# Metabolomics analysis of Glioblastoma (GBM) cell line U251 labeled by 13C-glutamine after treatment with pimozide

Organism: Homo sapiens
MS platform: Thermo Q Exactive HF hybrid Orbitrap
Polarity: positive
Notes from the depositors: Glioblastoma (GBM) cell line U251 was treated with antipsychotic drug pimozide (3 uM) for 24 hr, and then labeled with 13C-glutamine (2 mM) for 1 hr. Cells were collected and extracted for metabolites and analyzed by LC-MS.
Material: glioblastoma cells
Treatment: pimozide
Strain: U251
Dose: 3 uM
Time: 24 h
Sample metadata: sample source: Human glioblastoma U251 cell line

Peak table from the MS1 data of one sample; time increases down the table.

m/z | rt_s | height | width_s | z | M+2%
236.998 | 106 | 7.8e5 | 4 | - | -
215.016 | 106 | 6.7e5 | 4 | - | -
241.011 | 106 | 5.3e5 | 4 | - | -
79.021 | 106 | 2.8e5 | 3 | - | -
258.980 | 106 | 2.1e5 | 4 | - | -
194.104 | 106 | 6.0e5 | 5 | - | -
219.030 | 106 | 4.0e5 | 4 | - | -
88.058 | 106 | 4.6e5 | 20 | - | -
189.087 | 106 | 3.0e5 | 5 | - | -
218.026 | 107 | 1.8e5 | 3 | - | -
189.123 | 107 | 3.2e5 | 5 | - | -
280.091 | 107 | 1.7e5 | 8 | - | -
144.048 | 107 | 3.2e5 | 3 | - | -
520.333 | 108 | 1.9e5 | 5 | - | -
432.237 | 108 | 4.1e5 | 4 | 1 | -
476.306 | 108 | 2.7e5 | 5 | 1 | -
79.021 | 108 | 2.4e5 | 2 | - | -
415.212 | 109 | 2.2e5 | 4 | 1 | -
216.196 | 109 | 1.5e5 | 3 | - | -
135.003 | 109 | 3.9e5 | 23 | - | -
432.279 | 109 | 4.0e5 | 5 | - | -
324.058 | 109 | 1.7e5 | 29 | - | -
69.045 | 110 | 4.2e5 | 14 | - | -
79.021 | 110 | 2.1e5 | 1 | - | -
388.254 | 112 | 5.5e5 | 5 | 1 | -
157.083 | 114 | 5.8e5 | 6 | - | -
88.039 | 114 | 1.5e5 | 4 | - | -
344.227 | 114 | 7.4e5 | 5 | - | -
69.045 | 114 | 4.1e5 | 3 | - | -
100.076 | 116 | 1.2e6 | 6 | 1 | -
61.040 | 116 | 1.8e5 | 25 | - | -
283.175 | 117 | 3.9e5 | 4 | 1 | -
146.060 | 118 | 1.8e5 | 3 | - | -
214.253 | 119 | 2.4e5 | 4 | - | -
80.948 | 119 | 6.3e5 | 9 | - | -
82.945 | 120 | 2.1e5 | 12 | - | -
86.060 | 120 | 3.0e5 | 6 | - | -
291.082 | 120 | 2.6e5 | 10 | - | -
261.130 | 121 | 2.3e5 | 4 | 1 | -
256.175 | 121 | 9.0e5 | 4 | 1 | -
69.045 | 122 | 4.3e5 | 8 | - | -
132.065 | 123 | 2.0e5 | 2 | - | -
243.206 | 123 | 1.8e5 | 3 | 1 | -
129.052 | 123 | 8.0e5 | 10 | - | -
74.060 | 124 | 4.1e5 | 20 | - | -
310.140 | 124 | 2.4e5 | 18 | - | -
86.060 | 124 | 2.8e5 | 12 | - | -
141.066 | 124 | 1.6e5 | 33 | - | -
131.162 | 124 | 3.9e5 | 7 | - | -
217.104 | 125 | 5.8e5 | 3 | 1 | -
212.149 | 125 | 3.5e5 | 3 | - | -
80.948 | 129 | 4.1e5 | 10 | - | -
167.092 | 129 | 6.0e5 | 25 | - | -
144.065 | 129 | 2.2e5 | 3 | - | -
195.099 | 130 | 2.9e5 | 2 | 1 | -
109.101 | 130 | 2.2e5 | 2 | - | -
402.357 | 131 | 3.9e5 | 2 | 1 | -
210.089 | 131 | 1.6e5 | 5 | - | -
181.083 | 131 | 1.9e5 | 2 | - | -
235.094 | 132 | 3.0e5 | 1 | 1 | -
107.049 | 132 | 3.0e5 | 1 | - | -
418.235 | 132 | 1.8e5 | 1 | 1 | -
95.085 | 132 | 1.6e5 | 4 | - | -
404.219 | 132 | 7.9e5 | 1 | 1 | -
409.174 | 132 | 4.6e5 | 1 | 1 | -
425.148 | 132 | 2.7e5 | 1 | 1 | -
218.138 | 132 | 1.7e5 | 2 | - | -
223.095 | 132 | 9.9e5 | 1 | 1 | -
245.078 | 132 | 4.6e5 | 1 | 1 | -
189.052 | 132 | 2.8e5 | 1 | - | -
183.101 | 132 | 2.3e5 | 2 | - | -
201.112 | 132 | 1.7e5 | 2 | - | -
227.175 | 132 | 1.5e5 | 2 | - | -
168.123 | 132 | 1.2e6 | 2 | 1 | -
89.060 | 132 | 1.6e5 | 2 | - | -
188.074 | 133 | 3.1e5 | 2 | - | -
359.167 | 133 | 1.8e5 | 1 | - | -
225.052 | 133 | 1.7e5 | 2 | - | -
187.096 | 133 | 1.7e5 | 2 | - | -
181.026 | 133 | 8.1e5 | 1 | 1 | -
209.078 | 133 | 5.4e5 | 1 | - | -
169.086 | 133 | 4.2e5 | 2 | 1 | -
272.222 | 133 | 3.6e5 | 1 | 1 | -
244.263 | 133 | 3.3e5 | 1 | 1 | -
198.052 | 133 | 3.3e5 | 1 | - | -
403.193 | 133 | 2.5e5 | 2 | 1 | -
141.091 | 133 | 1.9e5 | 3 | - | -
354.211 | 133 | 1.7e5 | 2 | - | -
203.008 | 133 | 1.5e5 | 1 | - | -
282.119 | 134 | 8.9e5 | 26 | - | -
345.151 | 134 | 3.4e5 | 4 | 1 | -
361.125 | 134 | 2.4e5 | 4 | - | -
147.055 | 134 | 2.3e5 | 2 | - | -
124.052 | 134 | 1.9e5 | 2 | - | -
128.107 | 134 | 1.6e5 | 5 | - | -
104.053 | 134 | 3.7e5 | 13 | - | -
340.195 | 134 | 1.5e5 | 4 | - | -
74.060 | 135 | 3.4e5 | 1 | - | -
124.087 | 135 | 1.9e5 | 31 | - | -
393.241 | 136 | 3.3e5 | 2 | 1 | -
198.185 | 136 | 2.3e5 | 2 | - | -
125.071 | 136 | 3.4e5 | 77 | - | -
275.232 | 136 | 3.0e5 | 2 | - | -
186.034 | 136 | 2.0e5 | 13 | - | -
282.146 | 136 | 1.2e6 | 2 | 1 | 7
180.174 | 136 | 1.6e5 | 2 | - | -
158.117 | 137 | 1.7e5 | 18 | - | -
200.237 | 138 | 1.6e5 | 5 | 1 | -
243.087 | 139 | 4.3e5 | 4 | - | -
266.074 | 139 | 2.0e5 | 16 | - | -
244.092 | 139 | 9.6e5 | 12 | 1 | -
112.050 | 139 | 9.5e5 | 16 | - | -
86.060 | 139 | 2.4e5 | 8 | - | -
160.075 | 140 | 4.4e5 | 3 | 1 | -
100.021 | 141 | 3.3e5 | 16 | - | -
148.042 | 141 | 9.8e5 | 17 | - | -
147.030 | 141 | 3.4e5 | 16 | - | -
148.023 | 142 | 2.9e5 | 16 | - | -
173.985 | 142 | 2.4e5 | 42 | - | -
79.021 | 142 | 1.8e5 | 8 | - | -
206.129 | 142 | 4.6e5 | 15 | - | -
256.086 | 142 | 1.6e5 | 9 | - | -
84.044 | 144 | 3.8e5 | 22 | - | -
107.070 | 144 | 2.4e5 | 2 | - | -
124.097 | 144 | 3.6e5 | 2 | - | -
252.157 | 144 | 1.2e6 | 1 | 1 | -
268.130 | 144 | 3.2e5 | 1 | 1 | -
84.044 | 145 | 4.8e5 | 9 | - | -
254.115 | 146 | 5.3e5 | 2 | 1 | 7
352.054 | 146 | 3.8e5 | 18 | - | -
170.154 | 146 | 2.5e5 | 1 | 1 | -
86.060 | 146 | 2.1e5 | 21 | - | -
152.143 | 146 | 1.7e5 | 1 | - | -
88.058 | 146 | 2.6e5 | 42 | - | -
286.310 | 146 | 1.8e5 | 2 | 1 | -
102.128 | 146 | 7.4e5 | 46 | - | -
244.154 | 147 | 2.1e5 | 3 | - | -
217.107 | 147 | 2.9e5 | 3 | - | -
374.036 | 147 | 1.6e5 | 23 | 1 | -
74.060 | 148 | 3.9e5 | 15 | - | -
88.112 | 148 | 1.9e5 | 18 | - | -
123.099 | 148 | 1.5e5 | 9 | - | -
257.099 | 148 | 1.1e6 | 3 | - | -
273.074 | 148 | 1.7e5 | 3 | - | -
351.062 | 148 | 2.5e5 | 10 | - | -
346.046 | 148 | 3.1e5 | 11 | - | -
235.117 | 148 | 1.6e5 | 3 | - | -
315.102 | 149 | 5.1e5 | 15 | - | -
357.071 | 149 | 2.8e5 | 16 | - | -
310.085 | 149 | 6.6e5 | 14 | - | -
258.278 | 149 | 3.3e5 | 4 | 1 | -
312.104 | 149 | 4.1e5 | 14 | - | -
77.646 | 149 | 1.6e5 | 11 | - | -
233.157 | 149 | 4.0e5 | 5 | - | -
236.167 | 149 | 1.7e5 | 4 | - | -
234.160 | 150 | 1.1e6 | 5 | 1 | -
84.081 | 151 | 4.5e5 | 46 | 1 | -
314.110 | 151 | 7.8e5 | 16 | - | -
311.102 | 151 | 3.9e5 | 14 | - | -
74.096 | 151 | 3.2e5 | 40 | - | -
158.154 | 151 | 2.8e5 | 17 | - | -
74.060 | 152 | 4.0e5 | 71 | - | -
202.143 | 152 | 1.8e5 | 4 | - | -
224.128 | 152 | 3.7e5 | 151 | 1 | -
184.133 | 152 | 2.6e5 | 4 | 1 | -
108.081 | 153 | 2.6e5 | 16 | - | -
141.958 | 153 | 3.4e5 | 42 | - | -
138.066 | 154 | 2.9e5 | 12 | 1 | -
171.084 | 154 | 9.2e5 | 13 | - | -
152.070 | 154 | 8.0e5 | 13 | - | -
182.985 | 154 | 3.1e5 | 42 | - | -
258.169 | 156 | 1.6e5 | 9 | - | -
168.065 | 156 | 7.5e5 | 18 | - | -
348.069 | 157 | 2.8e5 | 18 | - | -
230.247 | 157 | 2.7e5 | 9 | 1 | -
139.050 | 159 | 2.6e5 | 22 | - | -
121.039 | 160 | 1.8e5 | 12 | - | -
241.079 | 161 | 3.0e5 | 17 | 1 | -
74.096 | 162 | 3.0e5 | 4 | - | -
159.969 | 163 | 1.5e5 | 57 | - | -
344.090 | 163 | 6.6e5 | 10 | 1 | -
219.097 | 163 | 2.7e5 | 17 | - | -
74.096 | 165 | 3.0e5 | 2 | - | -
86.060 | 166 | 1.6e5 | 67 | - | -
157.097 | 167 | 2.5e5 | 21 | - | -
213.073 | 168 | 1.7e5 | 9 | - | -
97.039 | 172 | 3.4e5 | 28 | - | -
190.071 | 173 | 5.9e5 | 8 | - | -
212.053 | 173 | 7.0e5 | 7 | 1 | -
130.050 | 173 | 4.5e5 | 10 | 1 | -
262.128 | 173 | 3.7e5 | 13 | - | -
160.108 | 173 | 1.5e5 | 15 | - | -
274.274 | 176 | 1.8e5 | 14 | - | -
584.088 | 178 | 1.8e5 | 56 | - | -
291.082 | 179 | 1.5e5 | 13 | - | -
242.641 | 179 | 2.5e5 | 21 | - | -
210.110 | 180 | 3.4e5 | 9 | 1 | -
170.117 | 181 | 4.1e5 | 10 | 1 | -
188.128 | 181 | 2.9e5 | 10 | 1 | -
405.009 | 186 | 1.7e5 | 71 | - | -
221.092 | 188 | 1.8e5 | 5 | 1 | -
218.138 | 192 | 1.9e5 | 25 | - | -
202.180 | 193 | 3.2e5 | 17 | - | -
84.081 | 195 | 2.9e5 | 13 | 1 | -
91.054 | 206 | 2.3e5 | 1 | - | -
608.088 | 207 | 6.8e5 | 62 | 1 | 10
630.068 | 207 | 1.9e5 | 37 | - | -
61.028 | 207 | 6.7e5 | 6 | - | -
133.099 | 207 | 2.7e5 | 1 | - | -
176.065 | 207 | 1.7e5 | 5 | - | -
204.063 | 207 | 4.5e5 | 5 | 1 | -
69.070 | 208 | 4.9e5 | 6 | - | -
222.112 | 208 | 2.2e5 | 176 | - | -
175.119 | 208 | 1.8e5 | 14 | - | -
226.045 | 208 | 2.9e5 | 7 | - | -
69.045 | 209 | 4.6e5 | 87 | - | -
220.037 | 209 | 2.9e5 | 5 | - | -
550.411 | 209 | 2.1e5 | 6 | - | -
84.044 | 209 | 2.0e5 | 43 | - | -
147.044 | 210 | 1.0e6 | 9 | 1 | -
119.049 | 210 | 1.1e6 | 9 | - | -
61.028 | 210 | 4.7e5 | 3 | - | -
258.109 | 210 | 3.5e5 | 19 | - | -
60.081 | 211 | 1.7e5 | 1 | - | -
121.064 | 211 | 1.6e5 | 10 | - | -
91.054 | 211 | 5.4e5 | 9 | 1 | -
95.049 | 211 | 4.6e5 | 9 | - | -
453.171 | 211 | 3.8e5 | 10 | - | -
288.200 | 211 | 2.0e5 | 14 | - | -
388.022 | 212 | 2.0e5 | 16 | - | -
344.090 | 212 | 5.2e5 | 17 | - | -
366.040 | 212 | 3.8e5 | 13 | - | -
503.150 | 213 | 5.1e5 | 7 | 1 | -
360.032 | 214 | 4.3e5 | 8 | - | -
665.126 | 214 | 1.5e5 | 7 | - | -
304.066 | 214 | 3.4e5 | 10 | - | -
324.081 | 214 | 2.2e5 | 10 | - | -
221.092 | 215 | 3.6e5 | 10 | - | -
212.053 | 215 | 7.4e5 | 10 | - | -
190.071 | 215 | 4.6e5 | 10 | - | -
130.050 | 215 | 3.7e5 | 11 | - | -
345.061 | 215 | 2.3e5 | 9 | - | -
158.154 | 216 | 2.5e5 | 21 | 1 | -
228.027 | 216 | 1.9e5 | 10 | - | -
139.050 | 216 | 2.4e5 | 13 | - | -
121.039 | 216 | 2.3e5 | 12 | - | -
60.081 | 218 | 1.6e5 | 19 | - | -
69.045 | 221 | 4.5e5 | 12 | - | -
157.080 | 222 | 2.9e5 | 11 | - | -
138.066 | 222 | 3.8e5 | 11 | 1 | -
74.060 | 222 | 3.5e5 | 8 | - | -
134.060 | 224 | 2.0e5 | 11 | - | -
152.070 | 224 | 1.1e6 | 12 | - | -
248.149 | 226 | 1.9e5 | 15 | - | -
419.315 | 227 | 4.6e5 | 91 | - | -
279.090 | 228 | 1.9e5 | 7 | - | -
191.164 | 229 | 4.0e5 | 185 | - | -
176.065 | 229 | 3.5e5 | 12 | - | -
87.100 | 230 | 9.3e5 | 14 | - | -
134.106 | 230 | 3.9e5 | 13 | - | -
305.097 | 230 | 3.3e5 | 8 | 1 | -
132.077 | 232 | 6.9e5 | 20 | - | -
74.060 | 232 | 3.2e5 | 3 | - | -
432.235 | 233 | 2.1e5 | 38 | - | -
262.128 | 235 | 4.4e5 | 13 | - | -
69.070 | 236 | 4.2e5 | 11 | 1 | -
332.188 | 236 | 3.8e5 | 11 | 1 | -
550.410 | 236 | 1.8e5 | 15 | - | -
144.982 | 237 | 2.7e5 | 63 | - | -
185.165 | 239 | 4.0e5 | 18 | - | -
74.060 | 241 | 3.4e5 | 55 | - | -
91.054 | 245 | 3.2e5 | 5 | - | -
405.208 | 245 | 1.8e5 | 13 | - | -
226.045 | 247 | 1.5e5 | 18 | - | -
146.117 | 248 | 2.9e5 | 10 | - | -
260.167 | 248 | 2.5e5 | 11 | - | -
175.086 | 248 | 8.3e5 | 3 | 1 | -
640.155 | 249 | 3.6e5 | 17 | - | -
615.156 | 249 | 2.1e5 | 15 | - | -
214.253 | 250 | 1.5e5 | 2 | - | -
121.039 | 250 | 4.4e5 | 5 | - | -
620.172 | 250 | 2.5e5 | 16 | - | -
139.050 | 251 | 4.4e5 | 5 | - | -
312.600 | 251 | 1.9e5 | 17 | - | -
119.049 | 251 | 9.7e5 | 11 | 1 | -
147.044 | 251 | 9.1e5 | 11 | 1 | -
623.190 | 251 | 7.8e5 | 17 | 1 | -
91.054 | 251 | 5.4e5 | 11 | - | -
95.049 | 251 | 4.3e5 | 11 | - | -
480.279 | 251 | 1.7e5 | 9 | - | -
619.176 | 251 | 4.4e5 | 17 | - | -
635.139 | 251 | 2.6e5 | 17 | - | -
318.172 | 251 | 1.9e5 | 7 | - | -
121.064 | 251 | 1.8e5 | 11 | - | -
316.229 | 251 | 1.6e5 | 4 | - | -
362.216 | 251 | 1.6e5 | 24 | - | -
510.290 | 251 | 1.5e5 | 11 | 1 | -
455.267 | 252 | 1.5e5 | 9 | - | -
420.258 | 252 | 1.5e5 | 9 | - | -
310.590 | 252 | 3.9e5 | 19 | - | -
87.100 | 252 | 6.2e5 | 13 | - | -
392.227 | 253 | 4.4e5 | 26 | - | -
438.269 | 253 | 3.8e5 | 25 | - | -
376.232 | 253 | 2.1e5 | 14 | - | -
436.253 | 253 | 2.0e5 | 17 | - | -
312.099 | 253 | 1.2e6 | 20 | - | -
454.264 | 253 | 6.2e5 | 10 | - | -
466.264 | 253 | 5.0e5 | 9 | - | -
614.159 | 253 | 4.0e5 | 16 | - | -
380.227 | 253 | 3.7e5 | 29 | 1 | -
450.269 | 253 | 3.1e5 | 18 | - | -
512.306 | 253 | 2.6e5 | 12 | 1 | -
468.279 | 253 | 2.4e5 | 13 | - | -
406.242 | 253 | 2.4e5 | 15 | - | -
394.242 | 253 | 2.1e5 | 27 | - | -
524.306 | 253 | 2.0e5 | 11 | - | -
494.295 | 253 | 1.8e5 | 11 | - | -
404.227 | 253 | 1.6e5 | 18 | - | -
448.253 | 253 | 1.5e5 | 20 | - | -
310.092 | 254 | 6.6e5 | 19 | 1 | -
430.388 | 254 | 1.5e5 | 2 | - | -
302.214 | 254 | 1.9e5 | 3 | - | -
174.022 | 255 | 5.2e5 | 2 | - | -
402.357 | 255 | 2.1e5 | 2 | - | -
186.034 | 256 | 2.4e5 | 24 | - | -
132.077 | 256 | 4.9e5 | 19 | - | -
173.985 | 256 | 2.9e5 | 26 | - | -
288.199 | 256 | 2.1e5 | 3 | - | -
248.148 | 256 | 1.8e5 | 7 | - | -
210.089 | 257 | 1.2e6 | 2 | 1 | -
200.237 | 257 | 2.0e5 | 1 | - | -
130.032 | 257 | 1.5e5 | 5 | - | -
260.185 | 257 | 3.2e5 | 1 | - | -
116.143 | 257 | 2.8e5 | 2 | - | -
178.033 | 257 | 2.3e5 | 6 | - | -
286.310 | 257 | 2.1e5 | 1 | - | -
258.279 | 258 | 7.5e5 | 1 | 1 | -
128.107 | 258 | 5.4e5 | 1 | - | -
177.041 | 258 | 3.1e5 | 6 | - | -
330.336 | 258 | 2.0e5 | 1 | - | -
302.305 | 258 | 4.0e5 | 1 | 1 | -
444.031 | 258 | 1.7e5 | 50 | - | -
309.090 | 258 | 1.6e5 | 19 | - | -
307.584 | 258 | 6.4e5 | 19 | 1 | -
272.258 | 258 | 3.1e5 | 1 | 1 | -
123.092 | 258 | 2.0e5 | 2 | - | -
212.118 | 259 | 2.6e5 | 3 | - | -
307.121 | 259 | 2.6e5 | 1 | - | -
146.154 | 259 | 1.9e5 | 2 | - | -
332.188 | 259 | 3.3e5 | 4 | - | -
221.148 | 260 | 8.0e5 | 2 | - | -
74.167 | 260 | 1.7e5 | 1 | - | -
232.136 | 260 | 3.5e5 | 3 | 1 | -
528.301 | 260 | 1.6e5 | 13 | - | -
260.167 | 261 | 2.8e5 | 4 | - | -
103.131 | 261 | 3.9e5 | 5 | - | -
210.110 | 262 | 1.6e5 | 8 | - | -
218.211 | 262 | 1.5e5 | 2 | - | -
170.117 | 262 | 3.2e5 | 26 | 1 | -
188.128 | 263 | 2.6e5 | 34 | - | -
247.154 | 264 | 1.5e5 | 4 | - | -
246.152 | 264 | 1.2e6 | 4 | - | -
124.039 | 265 | 1.6e5 | 3 | - | -
290.141 | 266 | 2.1e5 | 4 | - | -
385.183 | 266 | 1.8e5 | 9 | - | -
282.119 | 266 | 8.7e5 | 14 | - | -
218.121 | 266 | 1.9e5 | 4 | - | -
97.039 | 266 | 1.7e5 | 58 | - | -
88.112 | 266 | 9.2e5 | 6 | - | -
60.081 | 266 | 3.1e5 | 3 | - | -
202.180 | 267 | 4.3e5 | 18 | - | -
453.171 | 267 | 2.6e5 | 10 | - | -
231.084 | 267 | 1.8e5 | 2 | - | -
232.136 | 268 | 2.3e5 | 4 | - | -
84.081 | 268 | 3.8e5 | 26 | - | -
665.125 | 268 | 1.8e5 | 1 | - | -
443.224 | 268 | 1.5e5 | 2 | - | -
60.081 | 268 | 3.2e5 | 2 | - | -
214.051 | 268 | 1.6e5 | 2 | - | -
160.133 | 268 | 1.2e6 | 5 | - | -
69.045 | 268 | 4.7e5 | 124 | - | -
345.061 | 268 | 2.1e5 | 9 | - | -
84.044 | 268 | 1.9e5 | 118 | - | -
144.065 | 268 | 4.0e5 | 3 | - | -
360.032 | 268 | 3.5e5 | 9 | - | -
150.058 | 268 | 1.6e5 | 2 | - | -
192.069 | 268 | 9.4e5 | 3 | 1 | -
60.081 | 268 | 3.8e5 | 7 | - | -
324.081 | 269 | 2.3e5 | 8 | - | -
314.128 | 269 | 1.5e5 | 2 | - | -
143.118 | 269 | 1.1e6 | 4 | - | -
205.126 | 269 | 2.1e5 | 4 | - | -
103.806 | 269 | 1.8e5 | 4 | - | -
62.032 | 269 | 1.7e5 | 1 | - | -
141.959 | 269 | 1.7e5 | 2 | - | -
357.151 | 270 | 2.1e5 | 5 | - | -
106.111 | 270 | 4.9e5 | 9 | - | -
304.065 | 270 | 3.5e5 | 9 | - | -
148.023 | 270 | 1.2e6 | 7 | - | -
366.039 | 270 | 2.7e5 | 11 | - | -
